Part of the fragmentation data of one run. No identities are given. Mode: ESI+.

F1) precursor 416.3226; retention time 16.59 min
{"mz_array": [120.0238,318.8962,336.9068,371.2276,398.2294,398.2856], "intensity_array": [5,33,30,100,8,6]}

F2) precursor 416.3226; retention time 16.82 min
{"mz_array": [115.1522,120.0238,202.1170,203.2320,270.1806,318.8961,336.9066,371.2281,372.2308,372.3214,382.1970,398.8626,399.2238,408.0429], "intensity_array": [4,6,3,3,4,100,95,8,55,5,4,6,15,4]}

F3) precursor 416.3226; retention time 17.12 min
{"mz_array": [120.0236,318.8962,336.9066,371.2276,398.2285,398.2830], "intensity_array": [4,27,23,100,7,4]}

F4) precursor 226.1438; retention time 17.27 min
{"mz_array": [100.1120,112.9449,117.1386,120.0236,209.1423,209.1649], "intensity_array": [14,3,5,9,3,100]}

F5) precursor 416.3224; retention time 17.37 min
{"mz_array": [120.0237,241.1551,272.1591,273.1441,318.8960,336.9068,371.2607,372.2310,382.1974,390.7144,398.8629,399.1999,399.2245,400.2095], "intensity_array": [9,5,9,7,100,82,7,61,13,5,9,6,44,11]}

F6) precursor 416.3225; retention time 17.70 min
{"mz_array": [318.8961,336.9067,370.2664,371.2275,398.2279,398.2841], "intensity_array": [20,16,3,100,10,6]}

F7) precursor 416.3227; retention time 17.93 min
{"mz_array": [108.9353,111.0359,113.1083,120.0237,248.9560,299.6804,318.8958,336.9069,368.0820,371.2284,372.2309,398.7986,399.2244,400.2105], "intensity_array": [5,5,6,11,5,5,82,76,6,12,100,7,17,9]}

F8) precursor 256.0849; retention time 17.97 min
{"mz_array": [112.1121,120.0237,128.0705,128.1071,129.1104,210.1485,221.1649,227.1759,228.1788,238.1075,238.1434,238.1640,239.1388,239.1755], "intensity_array": [25,3,4,10,13,3,25,5,7,19,3,5,6,100]}

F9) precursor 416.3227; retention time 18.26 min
{"mz_array": [318.8958,336.9063,370.2694,371.2277,371.3143,398.2282,398.2836], "intensity_array": [16,12,5,100,3,7,10]}

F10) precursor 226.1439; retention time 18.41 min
{"mz_array": [100.1121,102.9479,120.0235,142.1220,159.1496,209.1377,209.1649,210.1489], "intensity_array": [16,3,7,3,5,3,100,4]}

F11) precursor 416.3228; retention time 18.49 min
{"mz_array": [120.0237,129.8431,131.0516,201.8727,285.1885,310.2635,318.8961,336.9068,371.2292,372.2308,398.8637,399.2257,399.2875,400.2099], "intensity_array": [8,6,5,6,5,6,83,76,17,100,7,10,6,6]}

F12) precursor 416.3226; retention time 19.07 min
{"mz_array": [120.0240,121.0116,121.0445,157.2045,212.0189,227.7769,278.0567,318.8961,336.9066,371.2284,372.2310,398.8608,399.2237,399.2876], "intensity_array": [9,4,4,4,4,4,4,76,60,13,100,6,10,6]}

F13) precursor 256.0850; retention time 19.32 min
{"mz_array": [112.1121,120.0235,128.0707,128.1070,129.1104,188.1395,221.1649,227.1760,228.1792,238.1074,238.1439,238.1640,239.1387,239.1755], "intensity_array": [33,6,8,14,17,14,33,7,8,37,10,6,12,100]}

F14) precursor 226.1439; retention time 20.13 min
{"mz_array": [50.9499,63.9526,76.0956,77.9584,78.9281,95.1063,100.1120,120.0236,146.1268,181.8302,183.2248,209.1649,210.1471,220.7928], "intensity_array": [5,4,5,5,4,4,17,11,4,5,5,100,5,4]}

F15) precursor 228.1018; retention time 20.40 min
{"mz_array": [100.1120,156.0807,209.1649,210.1479,210.1682,228.1019], "intensity_array": [4,4,12,3,100,35]}

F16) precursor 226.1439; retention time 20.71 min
{"mz_array": [54.9776,59.9092,83.9643,89.0724,100.1120,119.9711,120.0236,167.0485,200.0251,209.1650,215.1170,219.8597], "intensity_array": [4,4,4,4,17,4,10,4,4,100,4,4]}

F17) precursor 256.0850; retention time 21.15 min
{"mz_array": [112.1120,120.0237,128.0706,128.1070,129.1104,215.0002,221.1650,228.1787,233.0109,238.1073,238.1444,238.1641,239.1380,239.1755], "intensity_array": [16,8,15,41,43,16,19,28,15,100,30,17,17,80]}

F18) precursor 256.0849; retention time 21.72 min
{"mz_array": [112.1120,120.0236,128.0705,128.1070,129.1104,145.0973,215.0001,228.1788,233.0108,238.1074,238.1439,238.1636,239.1382,239.1756], "intensity_array": [16,9,11,51,49,9,14,27,16,100,29,17,19,53]}

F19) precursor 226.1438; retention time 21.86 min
{"mz_array": [98.8956,100.1119,120.0236,120.0540,130.8308,166.1709,183.1428,185.8486,209.1649,210.1477], "intensity_array": [3,11,14,3,4,3,3,3,100,3]}

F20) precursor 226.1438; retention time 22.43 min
{"mz_array": [75.0466,78.9937,85.9867,100.1121,120.0236,202.2362,209.1648,217.8982], "intensity_array": [4,4,3,15,5,3,100,4]}

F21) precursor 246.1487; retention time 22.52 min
{"mz_array": [100.0757,114.0914,174.1278,186.1490,209.1651,210.1127,210.1682,226.1439,228.1231,228.1592,228.1796,229.1264,229.1629,246.1489], "intensity_array": [6,1,3,3,1,1,2,1,24,15,2,7,2,100]}

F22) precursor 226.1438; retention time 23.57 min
{"mz_array": [98.0704,100.1120,120.0239,132.9942,136.0060,145.1320,165.1480,187.0857,209.1649,210.1493], "intensity_array": [4,16,6,3,5,3,3,3,100,5]}

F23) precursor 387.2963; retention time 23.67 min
{"mz_array": [242.1386,244.2021,260.1970,324.2284,352.2236,353.2071,355.2423,356.2446,368.2743,369.2021,369.2245,369.2487,370.2340,370.2604], "intensity_array": [5,31,7,10,10,23,5,5,4,18,4,59,100,28]}

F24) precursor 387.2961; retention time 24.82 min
{"mz_array": [242.1386,244.2021,260.1968,324.2281,352.2230,353.2071,355.2421,356.2447,368.2738,369.2022,369.2486,370.2072,370.2339,370.2602], "intensity_array": [4,32,7,9,9,23,5,5,4,25,61,4,100,20]}

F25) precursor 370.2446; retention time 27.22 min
{"mz_array": [208.1334,210.1490,225.1599,226.1439,240.1231,241.1549,243.1704,255.1704,256.2019,335.1966,352.0714,352.2233,353.2073], "intensity_array": [5,3,9,11,4,9,5,7,3,11,25,34,100]}

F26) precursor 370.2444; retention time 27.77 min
{"mz_array": [208.1333,225.1597,226.1438,241.1547,243.1703,255.1705,335.1966,352.0713,352.2235,353.2072,370.2487], "intensity_array": [5,9,13,9,5,4,12,25,38,100,4]}

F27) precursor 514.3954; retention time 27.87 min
{"mz_array": [241.1536,354.2388,370.2331,372.2491,387.2596,468.3562,469.3390,479.3207,484.3502,496.2657,496.3496,497.2974,497.3322], "intensity_array": [3,8,4,4,4,4,5,6,10,3,100,13,15]}

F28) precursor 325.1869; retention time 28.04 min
{"mz_array": [182.1903,209.1649,210.1488,227.1753,244.2021,308.2328,308.2693,309.1642,309.2538], "intensity_array": [8,20,3,12,21,3,6,100,6]}

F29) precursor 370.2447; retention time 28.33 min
{"mz_array": [208.1331,225.1598,226.1438,240.1232,241.1546,243.1702,293.1857,334.2129,335.1964,352.0713,352.2235,353.2072,370.2486], "intensity_array": [6,11,14,3,11,7,3,3,13,33,41,100,5]}

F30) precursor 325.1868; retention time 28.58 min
{"mz_array": [182.1905,209.1649,210.1493,227.1756,244.2021,308.2696,309.1642,309.2540], "intensity_array": [8,16,3,10,17,6,100,6]}

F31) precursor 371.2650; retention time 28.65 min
{"mz_array": [98.0253,142.9231,156.1905,182.8089,227.1736,241.1553,285.0894,315.0519,332.7240,336.1165,336.2273,337.2118,354.2386,355.2230], "intensity_array": [7,6,7,6,8,26,7,8,7,7,8,38,100,73]}

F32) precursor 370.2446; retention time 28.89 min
{"mz_array": [208.1332,210.1491,225.1599,226.1439,240.1230,241.1547,243.1705,335.1964,352.0716,352.1986,352.2236,353.2072], "intensity_array": [5,3,9,13,3,9,6,14,32,4,41,100]}

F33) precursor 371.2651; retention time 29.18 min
{"mz_array": [121.0577,227.8043,239.7276,241.1537,254.0009,337.2133,354.2395,355.2236], "intensity_array": [6,7,8,12,6,47,100,86]}

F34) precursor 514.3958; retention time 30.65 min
{"mz_array": [337.2162,353.2053,371.2652,371.3391,451.3271,465.0406,469.3398,479.3227,496.2608,496.3162,496.3489,497.2888,497.3334,497.3672], "intensity_array": [6,7,11,8,60,7,7,8,14,49,100,6,18,16]}

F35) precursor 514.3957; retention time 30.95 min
{"mz_array": [337.2119,354.2387,355.2243,358.2701,370.2345,388.2449,479.2869,480.2711,480.3061,497.2969,497.3315,497.3763,498.2810,498.3148], "intensity_array": [16,28,8,9,10,10,17,10,19,100,56,10,19,21]}

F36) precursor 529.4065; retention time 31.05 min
{"mz_array": [337.2123,354.2392,355.2237,457.3380,465.3439,468.3072,469.3396,483.3543,484.3586,485.3341,494.2855,511.3114,511.3700,512.2963], "intensity_array": [24,17,11,10,12,24,14,86,16,57,10,100,23,45]}

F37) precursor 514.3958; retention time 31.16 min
{"mz_array": [160.9037,354.2441,403.2598,451.3296,469.3410,496.2576,496.3137,496.3511,497.2839,497.3340], "intensity_array": [3,4,4,100,7,4,16,36,6,11]}

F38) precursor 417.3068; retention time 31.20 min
{"mz_array": [202.1074,203.1106,216.1231,217.1265,318.8959,330.2755,331.2786,335.2447,336.9068,372.0704,372.2312,399.2098,399.2649,399.3047], "intensity_array": [52,38,17,10,17,11,54,20,17,7,45,19,14,100]}

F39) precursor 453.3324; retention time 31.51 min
{"mz_array": [209.1650,210.1490,226.1915,336.2283,337.2125,338.2158,354.2390,355.2424,356.2448,435.3331], "intensity_array": [16,4,5,11,4,7,6,20,27,100]}

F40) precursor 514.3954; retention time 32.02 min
{"mz_array": [244.2018,337.2117,354.2384,355.2224,358.2697,372.2495,388.2438,479.2858,480.2703,480.3062,497.2965,497.3315,498.2808,498.3150], "intensity_array": [8,35,91,22,12,21,12,13,13,17,100,57,42,33]}

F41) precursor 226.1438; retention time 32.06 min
{"mz_array": [55.0019,90.9121,97.8637,100.1121,111.8668,120.0234,120.0318,126.1607,131.9290,136.0054,163.9648,171.1848,209.1648,218.8061], "intensity_array": [5,4,4,11,4,4,4,4,4,4,4,4,100,4]}

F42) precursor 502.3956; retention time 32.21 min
{"mz_array": [244.2013,245.2052,337.2097,338.2148,354.2386,355.2409,371.2365,427.2907,428.2940,466.3107,467.2936,484.2606,484.3220,485.3040], "intensity_array": [8,5,4,8,5,13,7,6,30,8,9,9,100,20]}

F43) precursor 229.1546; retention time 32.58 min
{"mz_array": [100.1119,101.1153,108.0443,184.1336,209.1650,211.1716,212.1282], "intensity_array": [8,5,11,3,28,100,9]}

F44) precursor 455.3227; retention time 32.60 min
{"mz_array": [209.1649,210.1488,210.1682,211.1522,226.1913,227.1949,336.2281,337.2316,338.2161,338.2320,418.3262,435.3329,436.3365,437.3391], "intensity_array": [20,5,18,4,6,5,6,16,7,4,4,4,100,78]}

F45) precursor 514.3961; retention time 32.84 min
{"mz_array": [244.2021,354.2391,355.2410,370.2338,371.3014,383.1818,451.3282,496.2661,496.3485,497.3000,497.3307], "intensity_array": [24,5,6,33,8,4,15,5,100,5,4]}

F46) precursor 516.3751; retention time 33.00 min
{"mz_array": [337.2121,338.2150,355.2235,356.2246,372.2469,373.2527,470.3416,480.2653,480.3273,481.3094,498.2772,498.3354,499.2838,499.3187], "intensity_array": [10,11,22,14,7,6,7,14,7,9,88,100,8,17]}

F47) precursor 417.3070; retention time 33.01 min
{"mz_array": [209.1649,309.2539,318.8965,335.2441,336.9070,372.0724,372.2314,373.2526,398.9746,399.1193,399.2108,399.2665,399.3011,400.2315], "intensity_array": [43,30,32,100,32,13,56,30,31,13,42,39,21,15]}

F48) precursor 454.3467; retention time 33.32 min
{"mz_array": [209.1650,210.1490,226.1915,336.2283,417.3230,435.3333,436.3368,454.3466], "intensity_array": [19,6,9,18,4,100,15,64]}

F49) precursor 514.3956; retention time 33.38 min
{"mz_array": [354.2391,355.2419,371.3019,451.3283,496.2606,496.3490,497.3319], "intensity_array": [4,7,89,5,4,100,11]}

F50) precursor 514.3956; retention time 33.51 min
{"mz_array": [257.1497,337.2125,354.2391,355.2229,372.3053,452.3122,469.3386,470.3231,480.3065,497.2992,497.3322,497.3775,498.2841,498.3162], "intensity_array": [12,18,35,14,15,15,20,27,13,49,100,12,17,50]}

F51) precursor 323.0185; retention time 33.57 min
{"mz_array": [196.1332,251.0339,295.0237,304.0241,305.0275,305.1858,323.0186], "intensity_array": [9,14,17,46,9,2,100]}

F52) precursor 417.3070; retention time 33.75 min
{"mz_array": [192.1384,209.1650,210.1493,309.2541,318.8962,331.2784,335.2442,336.9065,372.0718,372.2313,373.2529,399.2109,399.2661,399.3051], "intensity_array": [10,45,9,29,20,14,100,19,18,32,16,35,18,49]}

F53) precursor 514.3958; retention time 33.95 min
{"mz_array": [244.2031,255.1714,260.1982,353.2086,370.2353,371.3033,387.2982,451.3297,469.3402,479.3248,486.3671,495.3218,496.3511,497.3353], "intensity_array": [6,4,8,12,24,30,5,17,7,7,15,5,70,100]}

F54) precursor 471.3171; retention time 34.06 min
{"mz_array": [209.1649,226.1439,227.1472,337.2123,353.2072,354.2106,354.2388,354.2947,355.2237,424.3364,434.3209,452.3315,453.3308,454.2912], "intensity_array": [10,13,11,20,9,28,17,11,14,10,12,100,23,15]}

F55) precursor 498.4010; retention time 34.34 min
{"mz_array": [337.2116,338.2162,354.2392,355.2421,367.1871,383.2375,452.3318,467.2949,480.2674,480.2950,480.3267,481.1018,481.2761,481.3387], "intensity_array": [36,26,45,30,27,80,23,22,44,51,80,21,40,100]}

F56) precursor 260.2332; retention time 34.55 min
{"mz_array": [100.0756,114.0914,115.0948,128.0706,200.1069,224.1282,225.1316,228.1231,242.1388,242.1591,243.1422], "intensity_array": [4,32,6,3,7,6,3,4,100,7,74]}

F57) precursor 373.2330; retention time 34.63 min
{"mz_array": [114.0913,228.1744,229.1781,242.1387,243.1422,245.2014,246.2046,337.2122,338.2157,355.2229,356.2410,357.2445], "intensity_array": [4,5,14,17,7,5,11,3,9,25,100,9]}

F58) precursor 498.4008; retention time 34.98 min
{"mz_array": [354.2393,355.2287,367.1909,382.2366,383.2390,452.3333,453.3453,462.2616,480.1047,480.2711,480.3299,481.1047,481.2800,481.3399], "intensity_array": [11,9,11,6,13,18,16,20,6,100,51,15,9,59]}

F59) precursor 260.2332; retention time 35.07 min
{"mz_array": [100.0758,114.0914,115.0944,128.0706,129.0742,224.1285,228.1232,242.1389,242.1536,243.1422], "intensity_array": [5,30,4,4,3,8,10,100,41,86]}

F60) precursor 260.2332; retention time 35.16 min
{"mz_array": [114.0914,115.0944,185.2013,198.1768,210.1489,226.1071,227.1754,229.1268,243.1421,243.1570,243.1706,244.1180,244.1442,247.2092], "intensity_array": [22,14,24,74,34,17,19,18,100,24,36,49,53,81]}

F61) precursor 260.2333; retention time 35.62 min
{"mz_array": [100.0757,114.0914,115.0947,129.0740,224.1280,228.1230,242.1388,242.1530,243.1422], "intensity_array": [3,29,5,3,6,22,100,16,67]}

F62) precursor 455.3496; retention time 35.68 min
{"mz_array": [209.1648,210.1488,210.1681,211.1520,226.1913,227.1948,327.2836,336.2282,337.2314,418.3257,436.3361,437.3391,455.3492], "intensity_array": [23,6,21,5,7,7,4,8,21,7,81,6,100]}

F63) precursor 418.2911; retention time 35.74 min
{"mz_array": [192.1384,209.1649,210.1490,210.1682,211.1522,226.1913,309.2537,310.2574,318.2177,318.2375,335.2442,336.2477,399.3118,400.3150], "intensity_array": [26,52,11,35,8,10,20,31,8,9,52,100,16,14]}

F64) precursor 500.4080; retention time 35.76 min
{"mz_array": [337.2122,338.2157,354.2388,355.2234,356.2278,372.2496,373.2527,464.2752,472.3760,482.2846,482.3122,482.3636,483.2898,483.3445], "intensity_array": [12,8,10,28,6,20,14,13,7,100,25,11,15,59]}

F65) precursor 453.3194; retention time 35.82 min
{"mz_array": [209.1651,210.1491,226.1915,336.2284,417.3231,435.3334,436.3369], "intensity_array": [14,5,8,17,4,100,18]}

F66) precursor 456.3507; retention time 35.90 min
{"mz_array": [209.1648,210.1487,210.1681,211.1519,211.1715,226.1912,227.1947,337.2314,338.2342,419.3287,435.3329,437.3388,438.3420,456.3518], "intensity_array": [16,3,20,4,7,5,6,10,16,7,5,100,5,90]}

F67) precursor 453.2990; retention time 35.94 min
{"mz_array": [209.1651,210.1491,226.1916,336.2284,417.3230,435.3333], "intensity_array": [13,4,7,14,4,100]}

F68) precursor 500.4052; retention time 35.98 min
{"mz_array": [242.1385,338.2148,354.2373,355.2420,373.2516,386.3247,455.2938,455.3493,456.3268,464.2934,482.2774,482.3067,483.2902,483.3420], "intensity_array": [8,7,9,15,9,8,8,7,12,9,17,100,20,12]}

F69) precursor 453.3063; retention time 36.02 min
{"mz_array": [209.1650,210.1490,226.1915,336.2282,417.3231,435.3333,436.3369], "intensity_array": [13,4,7,16,4,100,6]}

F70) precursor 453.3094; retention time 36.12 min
{"mz_array": [209.1651,210.1491,226.1916,336.2285,417.3231,435.3334], "intensity_array": [11,3,6,13,3,100]}

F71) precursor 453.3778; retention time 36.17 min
{"mz_array": [209.1652,210.1492,226.1917,336.2286,435.3335], "intensity_array": [11,3,5,11,100]}

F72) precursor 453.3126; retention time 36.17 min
{"mz_array": [209.1653,210.1493,226.1918,336.2286,417.3234,435.3337], "intensity_array": [12,3,6,13,3,100]}

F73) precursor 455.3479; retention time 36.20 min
{"mz_array": [209.1653,210.1492,210.1686,211.1525,226.1918,227.1952,336.2287,337.2322,338.2345,418.3264,436.3371,437.3400,455.3504], "intensity_array": [25,5,23,5,7,7,8,21,3,7,94,23,100]}

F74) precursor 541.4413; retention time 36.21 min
{"mz_array": [201.1027,354.2384,450.3153,453.3441,454.3372,455.3192,466.3108,485.3300,486.3366,496.3200,497.3539,505.2705,523.2435,523.3327], "intensity_array": [4,4,4,100,3,7,4,5,12,5,4,3,9,22]}

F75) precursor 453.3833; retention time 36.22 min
{"mz_array": [209.1653,226.1918,336.2288,435.3338], "intensity_array": [11,5,11,100]}

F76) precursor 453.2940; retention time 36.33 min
{"mz_array": [209.1650,226.1915,336.2282,435.3331], "intensity_array": [10,5,11,100]}

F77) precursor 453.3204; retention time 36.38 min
{"mz_array": [209.1652,210.1491,226.1917,336.2285,417.3232,435.3335], "intensity_array": [12,3,5,12,3,100]}

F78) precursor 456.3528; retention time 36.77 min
{"mz_array": [209.1649,210.1488,210.1682,211.1521,211.1715,226.1913,227.1948,337.2317,338.2342,419.3289,435.3331,437.3390,456.3519], "intensity_array": [17,3,20,5,8,5,6,10,16,7,5,100,78]}

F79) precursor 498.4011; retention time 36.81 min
{"mz_array": [337.2137,354.2401,355.2248,371.2660,372.2527,382.2353,382.2719,454.2901,454.3494,455.3242,463.2953,481.3042,482.2881,482.3435], "intensity_array": [32,36,12,13,11,19,10,7,16,6,13,100,12,18]}

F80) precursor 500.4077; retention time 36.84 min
{"mz_array": [337.2120,338.2156,354.2390,355.2410,356.2262,372.2501,383.2371,383.2739,455.2945,456.3254,464.2958,482.2831,482.3079,483.2907], "intensity_array": [23,32,17,33,14,29,14,17,11,10,10,57,100,19]}

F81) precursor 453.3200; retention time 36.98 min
{"mz_array": [209.1653,210.1492,226.1918,336.2287,417.3234,435.3337], "intensity_array": [13,3,6,14,3,100]}

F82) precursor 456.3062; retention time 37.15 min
{"mz_array": [209.1650,210.1683,211.1522,211.1716,226.1913,227.1949,337.2318,338.2344,419.3290,435.3332,437.3393,438.3421], "intensity_array": [13,16,3,7,4,5,8,12,5,4,100,16]}

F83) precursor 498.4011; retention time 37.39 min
{"mz_array": [227.1762,258.2188,272.1982,337.2137,354.2405,355.2243,358.2716,368.2560,382.2354,454.2932,454.3477,468.3089,481.3044,481.3405], "intensity_array": [8,23,12,59,20,26,31,100,37,14,8,28,50,58]}

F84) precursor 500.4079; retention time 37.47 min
{"mz_array": [337.2120,338.2153,355.2250,355.2401,356.2260,359.2732,368.2538,369.2577,383.2369,455.2942,469.3096,482.3050,482.3434,483.2944], "intensity_array": [29,54,22,24,29,25,28,72,44,19,28,100,57,16]}

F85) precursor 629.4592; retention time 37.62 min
{"mz_array": [214.8366,338.2162,355.2228,384.6819,453.3357,469.3111,484.3015,498.2808,521.1732,576.3461,591.4534,611.3615,611.4193,612.3701], "intensity_array": [5,8,10,5,7,9,7,8,5,7,6,100,40,20]}

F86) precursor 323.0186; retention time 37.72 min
{"mz_array": [251.0339,295.0237,304.0240,305.0274,323.0186], "intensity_array": [7,8,100,15,82]}

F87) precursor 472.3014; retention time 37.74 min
{"mz_array": [323.1964,324.1999,341.2072,342.2106,359.2738,437.2841,454.2913,455.2945], "intensity_array": [13,19,8,11,3,4,27,100]}

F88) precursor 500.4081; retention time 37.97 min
{"mz_array": [269.1855,270.1893,324.1999,337.2119,338.2152,355.2244,356.2261,372.2642,383.2372,464.3318,482.2821,482.3063,482.3416,483.2897], "intensity_array": [6,7,9,6,11,13,7,29,10,6,16,42,100,8]}

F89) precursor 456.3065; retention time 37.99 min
{"mz_array": [209.1650,210.1683,211.1717,227.1950,337.2318,338.2344,419.3290,435.3335,437.3393,438.3422], "intensity_array": [11,13,6,4,7,11,4,4,100,7]}

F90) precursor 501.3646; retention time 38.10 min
{"mz_array": [244.2021,272.1974,337.2119,353.2079,354.2392,358.2701,370.2333,382.2341,438.2967,457.3384,465.3071,466.2908,483.3179,484.3011], "intensity_array": [5,5,8,6,9,12,8,7,4,7,11,7,100,28]}

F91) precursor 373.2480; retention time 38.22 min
{"mz_array": [228.1746,245.2011,337.2121,355.2228,373.2484], "intensity_array": [3,5,38,100,33]}

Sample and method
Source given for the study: environmental samples
Acquired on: LTQ Orbitrap Velos Pro
Study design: Stream water from hydraulic-fracturing-impacted and unimpacted streams was amended with the biocide DBNPA and incubated in microcosms. The study looks for DBNPA degradation products and brominated by-products over time in biotic and abiotic microcosms.
Microcosm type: abiotic
Material: stream water
Setting: East Elk stream
Treatment: DBNPA biocide
Health: hydraulic fracturing unimpacted
Time: day 0
Dataset: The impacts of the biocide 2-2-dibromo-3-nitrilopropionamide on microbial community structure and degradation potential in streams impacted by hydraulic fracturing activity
